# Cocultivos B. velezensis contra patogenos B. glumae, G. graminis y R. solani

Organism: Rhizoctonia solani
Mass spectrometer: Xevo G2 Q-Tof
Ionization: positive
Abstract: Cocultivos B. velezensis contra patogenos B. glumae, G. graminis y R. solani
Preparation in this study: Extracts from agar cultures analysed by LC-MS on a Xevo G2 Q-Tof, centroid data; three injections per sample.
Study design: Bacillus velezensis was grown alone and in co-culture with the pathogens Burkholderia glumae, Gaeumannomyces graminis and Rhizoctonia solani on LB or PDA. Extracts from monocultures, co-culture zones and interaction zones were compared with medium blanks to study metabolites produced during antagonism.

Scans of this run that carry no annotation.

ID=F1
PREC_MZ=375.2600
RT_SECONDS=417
'375.2603' '9999'
'96.0896' '1293'
'87.0491' '950'
'346.1520' '950'
'239.1537' '931'
'88.0421' '646'
'249.1269' '646'
'332.8034' '627'
'261.1802' '570'
'368.0961' '551'
$$$$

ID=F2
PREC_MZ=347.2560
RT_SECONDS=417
'174.1330' '9999'
'132.0854' '2374'
'175.1368' '1058'
'144.0847' '1022'
'159.1091' '829'
'145.0922' '698'
'347.2558' '688'
'158.1005' '683'
'118.0678' '631'
'317.2086' '581'
$$$$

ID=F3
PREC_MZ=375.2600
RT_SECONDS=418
'375.2628' '9999'
'249.1198' '1302'
'280.1078' '1023'
'210.1356' '986'
'313.1618' '799'
'290.1503' '651'
'185.1022' '595'
'98.0325' '576'
'109.9865' '576'
'142.0808' '576'
$$$$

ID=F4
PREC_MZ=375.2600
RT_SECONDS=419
'375.2607' '9999'
'195.1247' '1014'
'222.9249' '574'
'295.1700' '564'
'289.1534' '553'
'171.0838' '502'
'172.0898' '400'
'300.2040' '277'
'250.1175' '266'
'342.2677' '266'
$$$$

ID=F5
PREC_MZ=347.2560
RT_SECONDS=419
'174.1332' '9999'
'132.0854' '2761'
'175.1366' '1465'
'144.0849' '1172'
'158.1003' '1065'
'159.1080' '1049'
'118.0682' '942'
'145.0914' '907'
'317.2063' '760'
'117.0594' '456'
$$$$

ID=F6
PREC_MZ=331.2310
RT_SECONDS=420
'301.1767' '9999'
'158.0987' '3259'
'315.1997' '3134'
'316.1985' '2727'
'184.1178' '1449'
'302.1806' '1404'
'157.0901' '1207'
'276.1724' '913'
'174.1325' '792'
'198.1269' '778'
$$$$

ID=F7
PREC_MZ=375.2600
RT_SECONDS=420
'375.2609' '9999'
'249.1198' '1542'
'193.0042' '1072'
'220.8804' '488'
'191.1037' '462'
'111.0496' '321'
'151.9825' '276'
'111.0832' '212'
'95.0886' '199'
'121.0703' '199'
$$$$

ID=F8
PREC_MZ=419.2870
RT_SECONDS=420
'419.2845' '9999'
'91.0573' '1706'
'293.1497' '796'
'239.1086' '765'
'171.0692' '708'
'333.1705' '403'
'294.1445' '326'
'155.0805' '297'
'299.9251' '283'
'138.0809' '248'
$$$$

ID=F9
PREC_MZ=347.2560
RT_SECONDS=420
'174.1334' '9999'
'132.0858' '3352'
'175.1372' '1189'
'158.1005' '1125'
'144.0849' '1087'
'118.0692' '958'
'347.2555' '955'
'145.0924' '926'
'159.1093' '691'
'317.2108' '465'
$$$$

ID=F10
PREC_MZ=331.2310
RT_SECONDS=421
'301.1776' '9999'
'158.1003' '3161'
'302.1795' '2394'
'315.1966' '1841'
'171.1095' '1675'
'300.1663' '1611'
'316.1967' '1231'
'157.0922' '942'
'285.1489' '825'
'184.1164' '818'
$$$$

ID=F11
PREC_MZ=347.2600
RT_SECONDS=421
'174.1332' '9999'
'132.0851' '2164'
'158.1013' '1167'
'159.1091' '1039'
'144.0851' '1024'
'118.0674' '964'
'175.1350' '848'
'145.0911' '787'
'317.2092' '718'
'331.2212' '312'
$$$$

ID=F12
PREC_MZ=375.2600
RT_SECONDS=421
'375.2585' '9999'
'250.1206' '490'
'176.1158' '350'
'149.0281' '330'
'249.1134' '310'
'235.8409' '290'
'63.0125' '260'
'111.0446' '260'
'166.0544' '260'
'297.8504' '260'
$$$$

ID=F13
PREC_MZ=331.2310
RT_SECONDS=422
'331.2264' '9999'
'301.1774' '9838'
'158.1026' '5224'
'316.2037' '3498'
'315.1911' '3303'
'171.1084' '1636'
'302.1883' '1621'
'300.1692' '1501'
'299.1627' '1034'
'258.1357' '968'
$$$$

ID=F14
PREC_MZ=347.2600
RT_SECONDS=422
'174.1329' '9999'
'132.0849' '2737'
'158.1004' '1310'
'144.0846' '1216'
'175.1371' '918'
'159.1081' '768'
'317.2093' '746'
'145.0953' '709'
'347.2553' '689'
'118.0671' '652'
$$$$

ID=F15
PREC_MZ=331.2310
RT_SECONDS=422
'301.1761' '9999'
'315.1868' '4264'
'158.1015' '3266'
'316.1968' '2810'
'171.1095' '2501'
'302.1834' '1998'
'285.1365' '1302'
'184.1140' '1154'
'286.1534' '957'
'157.0911' '937'
$$$$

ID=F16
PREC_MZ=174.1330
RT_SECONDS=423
'144.0852' '9999'
'130.0694' '5258'
'117.0623' '4777'
'91.0574' '4331'
'158.1016' '3503'
'143.0776' '2314'
'118.0683' '2097'
'159.1065' '1865'
'132.0830' '1662'
'127.0581' '1426'
$$$$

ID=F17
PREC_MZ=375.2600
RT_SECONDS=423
'185.1089' '9999'
'282.8602' '8600'
'250.1273' '8488'
'97.0675' '6162'
'95.0858' '5696'
'318.8708' '5230'
'158.1066' '3370'
'118.0791' '3255'
'111.0446' '2906'
'143.0849' '2674'
$$$$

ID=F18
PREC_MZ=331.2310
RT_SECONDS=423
'301.1783' '9999'
'315.1944' '3415'
'158.1029' '3257'
'171.1088' '1797'
'300.1691' '1156'
'302.1873' '973'
'184.1169' '805'
'157.0911' '791'
'274.1503' '767'
'286.1571' '637'
$$$$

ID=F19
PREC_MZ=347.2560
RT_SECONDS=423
'174.1326' '9999'
'132.0853' '2632'
'158.1002' '1045'
'144.0853' '1033'
'175.1346' '889'
'159.1078' '829'
'118.0683' '732'
'317.2101' '604'
'347.2562' '597'
'145.0919' '551'
$$$$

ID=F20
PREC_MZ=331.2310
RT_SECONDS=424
'301.1764' '9999'
'158.1022' '3076'
'315.1956' '2783'
'302.1827' '2152'
'316.1925' '1446'
'285.1456' '1404'
'157.0892' '1089'
'286.1557' '1025'
'299.1570' '989'
'171.1105' '796'
$$$$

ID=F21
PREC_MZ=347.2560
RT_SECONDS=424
'174.1332' '9999'
'132.0848' '2878'
'144.0855' '1008'
'158.0997' '1003'
'175.1357' '918'
'347.2568' '911'
'118.0697' '817'
'145.0925' '785'
'159.1098' '736'
'317.2088' '691'
$$$$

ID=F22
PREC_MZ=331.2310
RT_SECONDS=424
'301.1766' '9999'
'331.2266' '8315'
'315.1945' '4055'
'302.1816' '2942'
'158.1041' '2766'
'316.2041' '2654'
'300.1748' '2229'
'171.1083' '1166'
'172.1100' '1114'
'299.1674' '1085'
$$$$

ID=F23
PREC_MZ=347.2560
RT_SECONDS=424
'174.1329' '9999'
'132.0852' '2258'
'144.0855' '1157'
'158.1016' '1109'
'347.2541' '1039'
'159.1088' '883'
'175.1365' '861'
'145.0934' '742'
'118.0677' '729'
'317.2097' '575'
$$$$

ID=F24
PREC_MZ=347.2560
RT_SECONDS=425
'174.1332' '9999'
'132.0852' '2785'
'144.0840' '1448'
'158.1010' '1243'
'175.1351' '1120'
'347.2568' '992'
'159.1084' '823'
'317.2080' '773'
'145.0936' '765'
'118.0674' '743'
$$$$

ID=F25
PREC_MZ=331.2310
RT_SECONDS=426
'301.1764' '9999'
'315.1898' '4130'
'171.1068' '2536'
'158.1021' '2346'
'302.1837' '2335'
'316.1888' '1096'
'300.1637' '1075'
'184.1172' '1070'
'258.1404' '784'
'171.1214' '609'
$$$$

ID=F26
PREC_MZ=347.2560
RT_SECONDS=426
'174.1332' '9999'
'132.0849' '3061'
'175.1358' '1053'
'317.2109' '937'
'144.0857' '926'
'158.1006' '826'
'347.2534' '807'
'118.0691' '803'
'159.1096' '776'
'145.0909' '461'
$$$$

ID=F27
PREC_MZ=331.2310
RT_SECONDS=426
'301.1792' '9999'
'158.1008' '4924'
'315.1811' '3025'
'315.1955' '2695'
'316.1991' '1857'
'172.1129' '1527'
'93.0722' '1452'
'273.1461' '1302'
'184.1189' '1272'
'299.1688' '1167'
$$$$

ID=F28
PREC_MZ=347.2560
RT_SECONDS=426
'174.1326' '9999'
'132.0851' '3056'
'175.1349' '1235'
'159.1070' '1098'
'118.0677' '1045'
'158.1022' '1028'
'145.0937' '975'
'144.0857' '948'
'117.0608' '605'
'317.2046' '488'
$$$$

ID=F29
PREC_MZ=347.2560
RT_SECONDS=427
'174.1331' '9999'
'132.0859' '3501'
'158.1042' '1477'
'175.1360' '1206'
'159.1077' '1019'
'317.2116' '997'
'117.0613' '945'
'144.0864' '909'
'118.0720' '635'
'145.0915' '581'
$$$$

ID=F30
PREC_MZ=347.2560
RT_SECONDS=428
'174.1337' '9999'
'132.0855' '4375'
'158.1009' '1764'
'175.1361' '1409'
'159.1100' '1236'
'144.0850' '1083'
'118.0685' '992'
'317.2132' '897'
'145.0927' '876'
'117.0597' '738'
$$$$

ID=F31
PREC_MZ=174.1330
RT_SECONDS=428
'144.0864' '9999'
'117.0619' '5746'
'130.0701' '5029'
'91.0586' '3112'
'158.1032' '2452'
'145.0911' '2356'
'143.0785' '2344'
'118.0640' '2213'
'132.0870' '1821'
'131.0776' '1765'
$$$$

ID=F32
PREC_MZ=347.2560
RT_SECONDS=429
'174.1337' '9999'
'132.0853' '3484'
'144.0856' '1315'
'175.1372' '1246'
'158.1020' '1056'
'118.0692' '1040'
'146.1013' '737'
'317.2135' '718'
'159.1101' '698'
'134.1040' '488'
$$$$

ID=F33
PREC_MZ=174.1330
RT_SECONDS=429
'144.0860' '9999'
'117.0616' '5576'
'158.1013' '5502'
'130.0705' '5195'
'143.0787' '3142'
'91.0580' '3056'
'145.0898' '2448'
'118.0679' '2115'
'127.0576' '2068'
'115.0584' '1943'
$$$$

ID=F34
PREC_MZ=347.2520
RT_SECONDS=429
'174.1329' '9999'
'132.0847' '2324'
'158.1017' '1252'
'175.1352' '1157'
'118.0696' '985'
'159.1078' '803'
'145.0925' '738'
'347.2499' '535'
'317.2083' '496'
'144.0840' '483'
$$$$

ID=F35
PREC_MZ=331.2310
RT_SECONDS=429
'301.1749' '9999'
'158.1001' '4807'
'315.1908' '4707'
'302.1803' '3076'
'171.1091' '2812'
'286.1557' '1343'
'241.9769' '1293'
'185.1246' '1180'
'300.1741' '989'
'150.0728' '853'
$$$$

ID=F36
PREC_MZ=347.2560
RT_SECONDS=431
'174.1329' '9999'
'132.0850' '2311'
'159.1085' '1000'
'175.1347' '989'
'144.0856' '840'
'347.2567' '699'
'158.1012' '670'
'145.0912' '591'
'118.0700' '582'
'317.2104' '540'
$$$$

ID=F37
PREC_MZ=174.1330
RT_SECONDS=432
'144.0858' '9999'
'130.0697' '5615'
'117.0627' '3056'
'158.1007' '2839'
'91.0574' '2741'
'143.0761' '2455'
'132.0855' '2031'
'118.0681' '1659'
'127.0569' '1359'
'115.0568' '1339'
$$$$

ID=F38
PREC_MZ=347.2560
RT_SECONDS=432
'174.1331' '9999'
'132.0850' '2152'
'158.1013' '1177'
'347.2585' '996'
'175.1350' '813'
'144.0845' '798'
'317.2106' '709'
'145.0925' '683'
'159.1087' '655'
'118.0698' '581'
$$$$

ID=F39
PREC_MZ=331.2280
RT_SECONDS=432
'301.1778' '9999'
'331.2242' '7172'
'315.1937' '3569'
'316.1994' '3271'
'171.1099' '1612'
'158.1056' '1470'
'300.1693' '1146'
'171.0981' '904'
'302.1789' '846'
'287.1611' '655'
$$$$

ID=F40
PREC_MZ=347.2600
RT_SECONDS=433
'174.1328' '9999'
'132.0852' '2790'
'159.1091' '1221'
'144.0852' '1146'
'158.1005' '1052'
'145.0920' '1006'
'175.1375' '746'
'317.2098' '718'
'118.0677' '698'
'117.0616' '688'
$$$$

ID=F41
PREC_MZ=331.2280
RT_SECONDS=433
'301.1778' '9999'
'331.2249' '6630'
'315.1958' '5541'
'316.1990' '2571'
'158.0983' '2413'
'171.1107' '1932'
'302.1802' '1698'
'231.9797' '1363'
'144.0831' '1151'
'300.1673' '1044'
$$$$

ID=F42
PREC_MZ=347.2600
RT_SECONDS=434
'174.1332' '9999'
'132.0852' '3110'
'175.1360' '1139'
'317.2078' '926'
'144.0855' '920'
'118.0690' '880'
'145.0919' '855'
'158.1024' '781'
'347.2568' '738'
'159.1106' '577'
$$$$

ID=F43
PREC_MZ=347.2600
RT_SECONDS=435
'174.1328' '9999'
'132.0845' '2505'
'175.1362' '1209'
'159.1081' '1002'
'158.1013' '888'
'144.0855' '877'
'317.2112' '859'
'347.2548' '718'
'145.0938' '674'
'118.0687' '430'
$$$$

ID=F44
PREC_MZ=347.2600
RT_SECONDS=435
'174.1322' '9999'
'132.0852' '2793'
'158.1018' '1645'
'144.0867' '1355'
'159.1091' '724'
'175.1357' '716'
'145.0928' '659'
'117.0631' '466'
'118.0712' '410'
'134.1003' '372'
$$$$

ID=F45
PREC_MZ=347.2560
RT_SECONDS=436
'174.1337' '9999'
'132.0861' '2180'
'158.1027' '1254'
'175.1387' '1198'
'159.1099' '1078'
'347.2552' '864'
'145.0930' '848'
'144.0867' '834'
'118.0688' '833'
'317.2079' '596'
$$$$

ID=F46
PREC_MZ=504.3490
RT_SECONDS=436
'174.1330' '9999'
'132.0831' '1256'
'331.2275' '1106'
'144.0819' '875'
'118.0674' '675'
'175.1325' '502'
'146.1047' '331'
'397.8339' '312'
'276.1707' '281'
'374.8058' '206'
$$$$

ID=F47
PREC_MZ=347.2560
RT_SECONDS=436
'174.1334' '9999'
'132.0844' '3352'
'175.1355' '1399'
'158.1013' '1129'
'144.0853' '1081'
'317.2064' '889'
'347.2602' '861'
'145.0925' '850'
'118.0681' '828'
'159.1095' '807'
$$$$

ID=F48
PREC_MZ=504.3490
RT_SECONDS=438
'174.1326' '9999'
'132.0847' '2839'
'175.1343' '1155'
'159.1109' '525'
'117.0654' '475'
'304.1107' '279'
'197.1626' '266'
'182.1239' '229'
'144.0845' '217'
$$$$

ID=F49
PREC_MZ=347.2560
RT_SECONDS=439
'174.1335' '9999'
'132.0853' '2795'
'144.0852' '1306'
'158.1013' '1189'
'175.1391' '1111'
'159.1092' '970'
'347.2573' '923'
'317.2103' '872'
'118.0692' '733'
'145.0910' '720'
$$$$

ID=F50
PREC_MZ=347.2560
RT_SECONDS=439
'174.1333' '9999'
'132.0851' '2353'
'175.1376' '1103'
'158.1018' '1064'
'144.0860' '1000'
'347.2598' '980'
'159.1093' '895'
'317.2110' '807'
'145.0948' '652'
'118.0694' '636'
$$$$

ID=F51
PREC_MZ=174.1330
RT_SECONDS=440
'144.0847' '9999'
'158.1028' '4177'
'130.0688' '3342'
'143.0782' '2934'
'117.0615' '2905'
'91.0575' '2697'
'115.0577' '2318'
'118.0682' '2237'
'145.0899' '1853'
'132.0844' '1594'
$$$$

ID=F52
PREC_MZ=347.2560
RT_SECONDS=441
'174.1338' '9999'
'132.0856' '2585'
'175.1381' '1158'
'158.1017' '1045'
'317.2081' '962'
'144.0849' '842'
'159.1092' '720'
'118.0681' '615'
'145.0918' '579'
'133.0875' '449'
$$$$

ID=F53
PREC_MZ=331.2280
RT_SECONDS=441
'301.1742' '9999'
'331.2256' '8549'
'158.1036' '4470'
'315.1919' '3884'
'316.1969' '2773'
'171.1128' '2149'
'157.0915' '1192'
'118.0676' '1000'
'140.9174' '905'
'303.1870' '830'
$$$$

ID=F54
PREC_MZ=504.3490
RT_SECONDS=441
'174.1343' '9999'
'132.0872' '1612'
'175.1333' '1521'
'145.0957' '810'
'102.0580' '792'
'191.0479' '537'
'408.8029' '474'
'144.0853' '464'
'255.9804' '373'
'250.9057' '328'
$$$$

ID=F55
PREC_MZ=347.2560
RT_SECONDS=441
'174.1343' '9999'
'132.0852' '2247'
'175.1353' '1282'
'144.0836' '1138'
'159.1098' '951'
'158.1024' '845'
'145.0928' '825'
'347.2553' '749'
'118.0699' '681'
'134.0970' '539'
$$$$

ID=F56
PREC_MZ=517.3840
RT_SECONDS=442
'517.3834' '9999'
'174.1334' '6088'
'132.0863' '422'
'175.1369' '373'
'118.0675' '195'
'515.2417' '169'
'159.1141' '151'
'146.0981' '137'
$$$$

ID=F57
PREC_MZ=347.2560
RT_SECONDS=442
'174.1335' '9999'
'132.0852' '2502'
'175.1379' '1429'
'159.1083' '1373'
'317.2123' '1341'
'158.1035' '1302'
'144.0862' '1123'
'134.0986' '651'
'130.0739' '581'
'331.2238' '581'
$$$$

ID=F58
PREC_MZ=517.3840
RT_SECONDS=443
'517.3807' '9999'
'174.1328' '1839'
'132.0849' '219'
'199.0865' '77'
'158.1032' '75'
'144.0839' '74'
'133.0924' '63'
'379.1213' '61'
$$$$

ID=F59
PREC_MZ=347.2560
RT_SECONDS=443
'174.1348' '9999'
'132.0834' '3654'
'158.0999' '2976'
'175.1340' '2595'
'159.1093' '2280'
'145.0947' '1918'
'131.0759' '1677'
'144.0871' '1440'
'317.2086' '868'
'118.0671' '849'
$$$$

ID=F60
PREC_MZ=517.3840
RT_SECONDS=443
'517.3834' '9999'
'174.1343' '1608'
'132.0844' '195'
'483.3586' '115'
'144.0839' '79'
'175.1353' '77'
'475.8100' '76'
'158.1033' '64'
$$$$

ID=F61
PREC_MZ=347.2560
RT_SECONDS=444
'174.1326' '9999'
'132.0871' '4587'
'118.0682' '2235'
'159.1041' '1687'
'145.0925' '1293'
'265.1257' '1140'
'260.8983' '906'
'332.2374' '898'
'175.1325' '706'
'347.2574' '700'
$$$$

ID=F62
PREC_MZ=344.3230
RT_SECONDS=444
'106.0901' '9999'
'174.1326' '6235'
'88.0780' '6186'
'132.0864' '3547'
'70.0678' '3401'
'283.2688' '2661'
'158.1031' '1865'
'107.0932' '1388'
'159.1096' '1194'
'89.0811' '1092'
$$$$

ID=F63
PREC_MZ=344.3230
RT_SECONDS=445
'88.0795' '9999'
'174.1351' '9486'
'106.0886' '8554'
'283.2714' '5898'
'132.0873' '3718'
'70.0681' '2344'
'258.9112' '1813'
'144.0836' '1794'
'179.1764' '1520'
'93.0777' '1172'
$$$$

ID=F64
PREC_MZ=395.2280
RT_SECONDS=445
'395.2262' '9999'
'120.9762' '1527'
'120.0936' '1145'
'91.0571' '984'
'79.0615' '944'
'135.1200' '944'
'124.9991' '864'
'119.0571' '784'
'83.0507' '663'
'86.0995' '622'
$$$$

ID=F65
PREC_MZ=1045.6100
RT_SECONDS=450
'1045.6080' '9999'
'524.3127' '334'
'595.3346' '212'
'507.2926' '112'
'990.6373' '100'
'359.2203' '92'
'315.1799' '89'
'725.2708' '77'
'199.1024' '76'
'435.2289' '76'
$$$$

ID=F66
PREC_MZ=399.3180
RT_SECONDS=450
'399.3201' '9999'
'107.0792' '2031'
'372.2593' '1434'
'382.3481' '971'
'264.2774' '949'
'185.0749' '883'
'304.1824' '773'
'313.2133' '729'
'98.0731' '640'
'97.1077' '618'
$$$$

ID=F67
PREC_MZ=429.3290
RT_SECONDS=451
'429.3303' '9999'
'138.9851' '1048'
'348.8318' '644'
'211.1126' '500'
'123.1086' '404'
'309.9831' '366'
'347.8489' '308'
'95.0906' '226'
'265.2796' '192'
'104.1105' '188'
$$$$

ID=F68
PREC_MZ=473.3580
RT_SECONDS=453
'473.3582' '9999'
'151.1435' '1365'
'131.0813' '1015'
'215.1118' '904'
'129.0737' '535'
'105.0769' '498'
'378.8401' '498'
'145.0528' '461'
'190.1821' '461'
'323.1445' '461'
$$$$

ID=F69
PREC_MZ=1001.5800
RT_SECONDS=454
'1001.5797' '9999'
'463.2697' '98'
'375.2166' '97'
'287.1499' '97'
'567.3113' '95'
'271.1550' '86'
'185.1111' '82'
'551.3154' '71'
'544.1218' '61'
'127.0419' '58'
$$$$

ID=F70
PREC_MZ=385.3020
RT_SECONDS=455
'385.3019' '9999'
'287.8572' '2201'
'167.1464' '2113'
'294.1666' '1808'
'217.0525' '1460'
'222.0766' '1002'
'226.0609' '871'
'168.0099' '784'
'124.1200' '741'
'137.0305' '719'
$$$$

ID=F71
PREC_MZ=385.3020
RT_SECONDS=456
'385.3031' '9999'
'287.8617' '1521'
'199.1371' '1417'
'357.2467' '887'
'351.6943' '657'
'258.9026' '599'
'91.0574' '472'
'368.2433' '369'
'355.2720' '357'
'95.0800' '334'
$$$$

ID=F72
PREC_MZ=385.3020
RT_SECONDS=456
'385.2989' '9999'
'199.1407' '1006'
'214.1641' '771'
'166.9944' '649'
'186.1261' '609'
'287.8538' '471'
'105.0695' '446'
'232.1296' '406'
'328.8819' '381'
'289.8491' '373'
$$$$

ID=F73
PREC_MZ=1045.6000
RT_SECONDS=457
'1045.6110' '9999'
'567.2998' '271'
'479.2495' '132'
'595.3332' '131'
'273.1401' '118'
'559.1425' '110'
'466.1351' '101'
'466.2596' '95'
'243.1285' '91'
'287.1704' '84'
$$$$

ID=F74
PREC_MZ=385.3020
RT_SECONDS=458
'385.2997' '9999'
'287.8594' '1422'
'199.1358' '532'
'357.2427' '412'
'269.8343' '266'
'167.0987' '177'
'271.8428' '141'
'280.0341' '141'
'343.2099' '136'
'329.2115' '130'
$$$$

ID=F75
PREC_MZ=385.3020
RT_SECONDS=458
'385.3031' '9999'
'287.8611' '1285'
'161.1284' '647'
'184.0778' '495'
'199.1391' '342'
'276.9120' '342'
'95.0791' '327'
'136.0405' '327'
'184.1222' '320'
'147.0802' '313'
$$$$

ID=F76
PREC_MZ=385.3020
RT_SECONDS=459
'385.3006' '9999'
'287.8604' '1279'
'214.1640' '1063'
'184.0848' '807'
'116.0656' '699'
'93.0762' '532'
'310.7643' '394'
'163.1549' '345'
'276.9060' '325'
'358.2513' '325'
$$$$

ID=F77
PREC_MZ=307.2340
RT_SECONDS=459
'209.8794' '9999'
'109.0693' '9599'
'238.0256' '2297'
'227.8918' '2116'
'161.1035' '1638'
'123.0841' '1576'
'93.0759' '1171'
'135.0457' '1133'
'119.0877' '1009'
'95.0528' '915'
$$$$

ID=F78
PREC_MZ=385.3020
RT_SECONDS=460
'385.3051' '9999'
'341.2159' '1163'
'119.0850' '972'
'269.8394' '854'
'125.0047' '781'
'305.8815' '751'
'184.0788' '692'
'287.8509' '677'
'269.8603' '545'
'120.0843' '486'
$$$$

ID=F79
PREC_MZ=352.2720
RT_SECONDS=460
'352.2718' '9999'
'95.0893' '2646'
'279.2031' '2315'
'121.1056' '2112'
'294.2286' '1736'
'123.0841' '1407'
'336.2417' '1390'
'280.2114' '1273'
'109.1043' '807'
'264.1816' '787'
$$$$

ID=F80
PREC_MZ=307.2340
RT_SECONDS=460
'209.8791' '9999'
'109.0693' '8744'
'227.8905' '3523'
'238.0204' '1781'
'250.9061' '1649'
'258.9832' '1395'
'79.0559' '1288'
'161.1039' '1194'
'210.8788' '1182'
'95.0549' '1082'
$$$$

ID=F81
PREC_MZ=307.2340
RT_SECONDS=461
'209.8796' '9999'
'109.0688' '5917'
'227.8924' '2766'
'210.8876' '2390'
'135.0482' '1816'
'146.0793' '985'
'91.0590' '933'
'105.0745' '926'
'226.8838' '878'
'238.0287' '850'
$$$$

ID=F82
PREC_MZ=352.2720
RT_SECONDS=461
'352.2709' '9999'
'95.0883' '3237'
'294.2272' '3154'
'121.1055' '2854'
'123.0827' '1871'
'296.2072' '1360'
'174.1338' '1041'
'81.0717' '821'
'137.1351' '816'
'279.2061' '797'
$$$$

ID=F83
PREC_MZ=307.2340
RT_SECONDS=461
'209.8803' '9999'
'109.0685' '4951'
'227.8880' '3393'
'238.0234' '2951'
'161.1012' '2312'
'135.0494' '1227'
'81.0748' '1172'
'210.8857' '1119'
'135.0584' '1066'
'226.9105' '934'
$$$$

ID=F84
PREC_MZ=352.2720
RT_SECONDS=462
'352.2730' '9999'
'95.0905' '4069'
'121.1053' '3982'
'279.2040' '3608'
'294.2275' '2610'
'336.2444' '1759'
'91.0524' '1640'
'123.0860' '1593'
'264.1843' '1401'
'137.1388' '1318'
$$$$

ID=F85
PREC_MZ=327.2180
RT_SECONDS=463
'209.8812' '9999'
'227.8902' '4836'
'242.9410' '1966'
'210.8761' '1826'
'228.8952' '1665'
'91.0614' '1365'
'211.8778' '1337'
'245.8959' '1103'
'198.9306' '903'
'89.0288' '723'
$$$$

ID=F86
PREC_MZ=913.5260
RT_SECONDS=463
'913.5245' '9999'
'287.1536' '185'
'479.2525' '167'
'227.1203' '157'
'200.1068' '134'
'199.1026' '132'
'171.0650' '118'
'214.1169' '116'
'463.2579' '111'
'375.1995' '109'
$$$$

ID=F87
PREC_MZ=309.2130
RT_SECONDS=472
'209.8811' '9999'
'135.0492' '4123'
'161.1016' '3073'
'210.8854' '2369'
'227.8947' '1957'
'146.0776' '1388'
'107.0532' '941'
'144.9776' '880'
'77.0420' '718'
'250.9109' '623'
$$$$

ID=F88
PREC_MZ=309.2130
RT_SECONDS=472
'209.8802' '9999'
'161.0988' '2566'
'135.0481' '1959'
'105.0746' '1203'
'227.8880' '1203'
'229.8923' '1111'
'245.9004' '928'
'210.8790' '882'
'118.0803' '836'
'211.8833' '682'
$$$$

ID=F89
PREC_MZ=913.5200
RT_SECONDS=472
'913.5269' '9999'
'479.2591' '303'
'271.1616' '270'
'215.0922' '205'
'111.0457' '195'
'243.1310' '193'
'185.0849' '178'
'463.2600' '170'
'171.0690' '165'
'287.1507' '159'
$$$$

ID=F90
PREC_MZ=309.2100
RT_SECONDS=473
'209.8784' '9999'
'161.1002' '2043'
'227.8899' '2008'
'135.0470' '1998'
'210.8887' '1842'
'210.8667' '688'
'146.0750' '564'
'136.0477' '526'
'161.1170' '485'
'211.8943' '440'
$$$$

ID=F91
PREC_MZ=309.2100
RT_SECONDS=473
'209.8794' '9999'
'161.1012' '4848'
'135.0479' '3271'
'227.8904' '2903'
'210.8823' '1367'
'211.8793' '1155'
'107.0511' '980'
'146.0741' '919'
'118.0790' '846'
'118.1103' '578'
$$$$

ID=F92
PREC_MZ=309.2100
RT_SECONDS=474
'209.8790' '9999'
'135.0494' '3601'
'161.1018' '2820'
'210.8825' '1817'
'227.8953' '1077'
'228.8897' '892'
'245.8969' '680'
'211.8781' '566'
'146.0820' '551'
'268.9167' '486'
$$$$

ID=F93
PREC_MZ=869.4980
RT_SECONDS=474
'869.4994' '9999'
'419.2352' '340'
'287.1503' '262'
'331.1795' '261'
'186.0877' '240'
'271.1548' '198'
'435.2301' '181'
'156.0774' '141'
'257.1389' '133'
'199.1003' '119'
$$$$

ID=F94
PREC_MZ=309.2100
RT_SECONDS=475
'209.8799' '9999'
'135.0483' '4431'
'161.1008' '3403'
'227.8933' '2817'
'210.8840' '1481'
'268.9208' '1106'
'211.8757' '951'
'105.0726' '816'
'98.1000' '726'
'192.8703' '665'
$$$$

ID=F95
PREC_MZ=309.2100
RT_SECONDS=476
'209.8799' '9999'
'161.1021' '3740'
'227.8889' '3674'
'135.0479' '3305'
'210.8843' '2805'
'211.8753' '862'
'105.0708' '648'
'118.0794' '609'
'227.9372' '402'
'226.8976' '376'
$$$$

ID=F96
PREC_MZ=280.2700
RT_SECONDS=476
'95.0893' '9999'
'81.0734' '8193'
'91.0571' '5082'
'79.0571' '3615'
'105.0737' '3266'
'109.1042' '3056'
'119.0894' '3017'
'93.0745' '2702'
'67.0579' '2394'
'97.1052' '1811'
$$$$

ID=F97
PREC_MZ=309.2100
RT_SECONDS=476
'209.8777' '9999'
'161.1038' '4143'
'135.0469' '3034'
'227.8892' '2484'
'211.8784' '1131'
'210.8775' '967'
'107.0518' '657'
'91.0562' '644'
'136.0486' '632'
'118.0819' '525'
$$$$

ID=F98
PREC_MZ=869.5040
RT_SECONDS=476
'869.4990' '9999'
'331.1808' '290'
'315.1773' '244'
'419.2344' '200'
'243.1283' '197'
'347.1800' '181'
'185.0813' '177'
'391.2028' '176'
'170.0944' '159'
'259.1208' '151'
$$$$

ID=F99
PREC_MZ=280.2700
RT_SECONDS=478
'81.0729' '9999'
'95.0892' '9438'
'105.0750' '7201'
'91.0585' '6181'
'79.0572' '5746'
'83.0904' '5244'
'67.0571' '4484'
'93.0748' '3535'
'109.1040' '3244'
'121.1067' '2927'
$$$$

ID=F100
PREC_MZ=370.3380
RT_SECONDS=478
'106.0894' '9999'
'88.0798' '6396'
'309.2890' '2130'
'352.3312' '1199'
'287.8596' '898'
'70.0660' '836'
'107.0954' '614'
'95.0907' '493'
'81.0687' '446'
'83.0895' '384'
$$$$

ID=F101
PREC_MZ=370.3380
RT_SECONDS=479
'106.0899' '9999'
'88.0786' '7070'
'107.0922' '1250'
'93.0735' '1124'
'95.0902' '976'
'109.1069' '899'
'309.2855' '746'
'70.0651' '687'
'89.0777' '488'
'91.0461' '345'
$$$$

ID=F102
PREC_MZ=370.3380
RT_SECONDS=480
'106.0909' '9999'
'88.0783' '7753'
'309.2843' '1759'
'70.0686' '1611'
'121.0987' '1350'
'107.0910' '1196'
'170.0027' '1185'
'89.0821' '749'
'324.3234' '653'
'352.3329' '644'
$$$$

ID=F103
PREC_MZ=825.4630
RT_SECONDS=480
'825.4709' '9999'
'425.2255' '1352'
'365.2033' '572'
'199.1015' '332'
'391.1995' '289'
'375.2053' '253'
'200.1051' '204'
'171.0694' '191'
'287.1557' '173'
'156.0828' '162'
$$$$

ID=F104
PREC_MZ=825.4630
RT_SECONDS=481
'825.4704' '9999'
'425.2239' '4873'
'365.2021' '1754'
'287.1509' '590'
'281.1383' '472'
'375.2049' '345'
'426.2265' '341'
'199.0982' '327'
'422.3228' '303'
'155.0696' '295'
$$$$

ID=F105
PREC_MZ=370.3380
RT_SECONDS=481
'106.0900' '9999'
'88.0785' '6742'
'309.2924' '2043'
'135.1212' '994'
'93.0706' '637'
'352.3293' '626'
'125.0785' '614'
'287.8784' '569'
'70.0670' '547'
'121.1064' '514'
$$$$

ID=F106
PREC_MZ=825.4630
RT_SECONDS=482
'425.2238' '9999'
'825.4711' '9501'
'365.2057' '2489'
'375.1957' '537'
'281.1498' '457'
'186.0906' '425'
'156.0785' '390'
'426.2248' '385'
'271.1634' '345'
'199.0953' '258'
$$$$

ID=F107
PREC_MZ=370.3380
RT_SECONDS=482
'106.0894' '9999'
'88.0804' '4877'
'287.8499' '3579'
'177.1326' '2473'
'116.0737' '1597'
'70.0712' '1535'
'352.3167' '1421'
'269.8480' '1263'
'83.0908' '929'
'81.0767' '859'
$$$$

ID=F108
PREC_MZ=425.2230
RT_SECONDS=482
'365.1986' '9999'
'207.0690' '6474'
'281.1428' '6430'
'425.2177' '3181'
'309.1362' '2859'
'139.0082' '1371'
'285.8108' '1097'
'383.2177' '1044'
'140.0071' '1031'
'366.2063' '1031'
$$$$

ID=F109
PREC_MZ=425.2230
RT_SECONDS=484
'281.1445' '9999'
'365.2039' '7294'
'207.0687' '3352'
'425.2245' '2463'
'221.0662' '2055'
'309.1439' '1777'
'366.2043' '1777'
'225.0769' '1092'
'374.1261' '1019'
'136.0668' '908'
$$$$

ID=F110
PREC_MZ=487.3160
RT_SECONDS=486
'94.0427' '9999'
'109.0308' '5580'
'181.0929' '1432'
'77.0413' '1390'
'179.0715' '1227'
'226.0864' '961'
'239.1792' '900'
'186.0543' '859'
'279.1003' '736'
'181.0767' '695'
$$$$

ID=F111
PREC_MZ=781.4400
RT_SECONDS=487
'781.4455' '9999'
'243.1251' '793'
'171.0670' '691'
'155.0730' '588'
'331.1788' '515'
'347.1720' '402'
'156.0783' '397'
'141.0636' '362'
'200.1028' '331'
'111.0445' '299'
$$$$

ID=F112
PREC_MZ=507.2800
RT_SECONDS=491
'507.2800' '9999'
'327.0592' '1239'
'468.3149' '1062'
'240.0752' '991'
'133.0958' '973'
'253.0739' '619'
'200.9699' '549'
'237.9259' '549'
'150.0982' '531'
'274.1354' '513'
$$$$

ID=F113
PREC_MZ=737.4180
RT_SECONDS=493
'737.4149' '9999'
'199.1011' '1846'
'236.1528' '1465'
'287.1535' '1217'
'474.3892' '1167'
'156.0819' '947'
'111.0436' '924'
'215.0860' '645'
'499.3882' '600'
'155.0726' '573'
$$$$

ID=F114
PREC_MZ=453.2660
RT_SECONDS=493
'453.2644' '9999'
'116.0545' '1401'
'105.0739' '1269'
'174.1302' '1138'
'295.9920' '1102'
'396.8452' '743'
'140.9780' '695'
'107.0597' '419'
'169.9893' '419'
'93.0792' '407'
$$$$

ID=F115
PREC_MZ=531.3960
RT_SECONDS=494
'531.3961' '9999'
'433.1723' '505'
'434.1688' '249'
'349.1925' '240'
'309.2173' '227'
'447.1842' '195'
'475.8114' '173'
'249.1748' '134'
'159.1222' '122'
'137.0708' '115'
$$$$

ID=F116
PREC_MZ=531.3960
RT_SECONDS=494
'531.4000' '9999'
'132.0818' '382'
'349.2162' '324'
'168.0014' '242'
'456.8205' '238'
'517.2988' '205'
'165.1056' '185'
'187.0295' '177'
'216.1781' '144'
'475.8143' '135'
$$$$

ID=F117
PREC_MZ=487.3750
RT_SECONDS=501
'487.3684' '9999'
'347.2638' '1465'
'225.1690' '558'
'117.0770' '549'
'91.0559' '375'
'265.1380' '340'
'300.3341' '288'
'174.1437' '279'
'361.0255' '279'
'148.1010' '244'
$$$$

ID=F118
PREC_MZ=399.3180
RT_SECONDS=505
'399.3165' '9999'
'371.2223' '4121'
'184.0776' '2990'
'86.1030' '1432'
'158.0928' '1256'
'282.0507' '1080'
'158.9536' '1055'
'125.0026' '954'
'308.1857' '954'
'294.1827' '879'
$$$$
